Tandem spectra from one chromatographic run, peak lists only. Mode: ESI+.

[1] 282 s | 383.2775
383.2759 100
381.2641 25
105.0351 4
151.1110 2
175.1476 2
179.0690 2
175.0364 2
305.0787 2

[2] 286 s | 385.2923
385.2928 100
383.2765 37
207.0652 2

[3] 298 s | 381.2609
381.2618 100
379.2459 26
351.0892 4
167.0682 3
292.0724 3
321.0697 2
379.1743 2

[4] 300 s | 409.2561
409.2564 100
221.1142 17
407.2392 14
205.0503 11
385.1941 7
173.0939 6
107.0890 5
119.0823 5
153.1257 4
223.0556 4

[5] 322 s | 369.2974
369.2975 100
367.2822 11
135.1169 2

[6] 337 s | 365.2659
365.2663 100
363.2514 63
153.0523 11
195.0629 6
225.0755 5
139.0383 5
207.0697 4
345.2419 4
141.0542 3
135.1209 3

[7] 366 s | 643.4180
333.2040 100
335.2183 42
334.2064 18
336.2245 8
568.2487 5

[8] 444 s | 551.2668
551.2662 100
521.2579 26
523.2788 7
522.2630 7
463.2091 4
493.2609 4
533.2539 3
520.2461 2
524.2733 2
464.2172 2

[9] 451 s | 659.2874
659.2850 100
533.2609 7
575.2671 6
631.2954 4
576.2709 3
494.2633 3
534.2649 3
447.2283 2
632.2943 2
462.2295 2

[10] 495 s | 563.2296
563.2303 100
535.2329 76
517.2247 69
490.2010 55
536.2388 37
518.2281 32
491.2020 16
507.2408 9
537.2461 8
462.2026 8

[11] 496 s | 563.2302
563.2299 100
535.2339 95
517.2212 84
490.2020 45
536.2383 38
518.2295 31
507.2378 18
491.2051 13
489.2311 9
462.2106 8

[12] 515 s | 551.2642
549.2492 100
551.2654 41
521.2530 37
522.2584 16
533.2586 7
549.1695 6
460.2239 6
534.2686 6
523.2712 5
493.2624 4

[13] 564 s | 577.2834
577.2821 100
549.2859 24
550.2899 7
521.2580 5
421.2424 4
531.2458 4
461.2007 3
449.2431 2
575.5005 2
503.2503 2

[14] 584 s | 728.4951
728.4933 100
603.5352 13
601.5198 10
604.5373 5
602.5204 5
447.2923 4
505.3337 4
273.1852 4

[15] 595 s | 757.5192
757.5191 100
184.0735 10
117.0916 4
505.3333 4
331.2086 3
389.2535 3
447.2895 3
629.5565 3
679.4656 3
575.5009 3

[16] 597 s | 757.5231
757.5185 100
184.0709 17
447.2887 7
631.5688 7
755.4660 5
621.4174 5
157.1050 4

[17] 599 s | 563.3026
563.3015 100
535.2827 8
536.2722 4
310.3108 3
447.2207 3
536.3170 3
461.2326 3
435.2612 2
436.2577 1
462.2417 1

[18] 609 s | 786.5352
786.5396 100
184.0730 10
117.0910 5
389.2514 4
447.2869 3
175.1360 3
563.3725 3
679.4589 3
784.5706 3
233.1761 3

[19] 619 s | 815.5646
815.5610 100
447.2895 5
505.3362 5
233.1750 4
337.1070 4
117.0904 3
389.2542 3
631.5683 3
622.4197 3
184.0746 2

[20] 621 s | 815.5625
815.5634 100
447.2980 4
184.0733 4
389.2506 3
505.3383 3
563.3829 3
186.1217 3
621.4138 3
679.4608 3
157.1049 3

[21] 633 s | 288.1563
201.0548 100
135.0436 43
115.0561 20
143.0482 16
171.0440 16
288.1595 15
118.9698 10
212.8787 9
286.1461 9
230.8944 9

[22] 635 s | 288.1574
201.0547 100
135.0439 58
143.0505 38
115.0567 23
171.0438 20
286.1449 17
273.0621 16
230.8876 13
288.1588 12
173.0600 11

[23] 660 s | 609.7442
609.7472 100
606.4337 6
505.3298 5
525.3503 5
409.2708 5
310.3142 5
438.2946 5

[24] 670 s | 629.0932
629.0928 100
621.4193 7
467.3037 5
389.2462 4
505.3397 4
409.2548 4
447.3023 3

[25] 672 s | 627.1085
624.0330 100
623.0345 14
409.2646 11
542.0184 10
415.9781 9
447.2981 9
563.3727 8
389.2552 7
621.4263 7

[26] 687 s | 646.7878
447.2905 100
438.7921 94
563.3821 85
632.4265 84

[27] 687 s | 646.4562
380.2452 100
505.3363 58
438.2885 55
409.2809 51
351.2227 41
313.1991 39
621.4285 38
467.8097 37
409.7703 36
389.2547 34

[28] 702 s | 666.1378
438.2890 100
622.0305 92
452.2856 89
496.3280 82
533.3293 82
651.7773 82
481.8031 74
175.1344 73
389.2555 71
475.2827 66

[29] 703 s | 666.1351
409.2675 100
438.2914 93
447.2939 92
621.4211 74
313.1975 71
649.4229 69
554.3673 67
496.8328 66
563.3764 66
591.3589 66

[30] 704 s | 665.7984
438.2896 100
380.2515 96
447.2965 89
651.4295 80
505.3245 79
533.3394 79
389.2699 78
475.2843 76
563.3723 75
506.3454 72

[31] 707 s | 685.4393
685.4366 100
683.4358 3

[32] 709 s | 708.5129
551.3294 100
607.3922 94
663.4537 84
495.2659 54
608.3957 43
664.4570 43
552.3317 37
496.2691 29
609.4002 10
439.2060 9

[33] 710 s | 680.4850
495.2672 100
551.3268 96
607.3934 82
663.4519 68
552.3344 43
608.3986 42
496.2690 30
664.4566 28
439.2035 12
440.2117 11

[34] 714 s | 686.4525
686.4521 100
452.2879 8
423.2672 8
671.1230 7
649.4247 7
394.2454 6
683.4512 6
539.3466 6
423.7687 5
475.2845 5

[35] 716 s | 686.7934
686.7925 100
671.1116 11
475.2852 10
417.2457 10
539.8624 6

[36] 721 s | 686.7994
686.7986 100
409.2671 8
389.2445 6
496.3338 6
505.3341 6
525.3530 4

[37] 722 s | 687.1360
687.1370 100
685.4390 16
380.2437 5
525.3516 5
438.3010 4
389.2562 4
525.8476 3

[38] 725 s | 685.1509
438.2854 100
683.4419 65
447.2917 49
409.2578 43

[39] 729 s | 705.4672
705.4618 100
690.7987 12
690.1128 8
551.3170 7
481.3120 7
452.2827 7

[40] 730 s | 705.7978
705.8010 100
475.2821 8
690.4628 7
394.2372 6
510.3356 6
423.2619 6

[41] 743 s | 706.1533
706.1490 100
525.3483 7
389.2546 7
467.3084 6
438.2926 5

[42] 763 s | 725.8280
725.8283 100
148.9981 27
723.5087 18
597.4913 13
685.4352 11
409.2624 6

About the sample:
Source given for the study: food metagenome
MS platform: maXis
Preparation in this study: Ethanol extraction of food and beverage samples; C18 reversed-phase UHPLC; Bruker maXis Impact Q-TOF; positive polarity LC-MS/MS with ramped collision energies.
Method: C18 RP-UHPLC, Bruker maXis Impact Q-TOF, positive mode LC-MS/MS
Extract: ethanol
Material: food and beverage
Dataset: Global Foodomics dataset 3500
Keywords: food
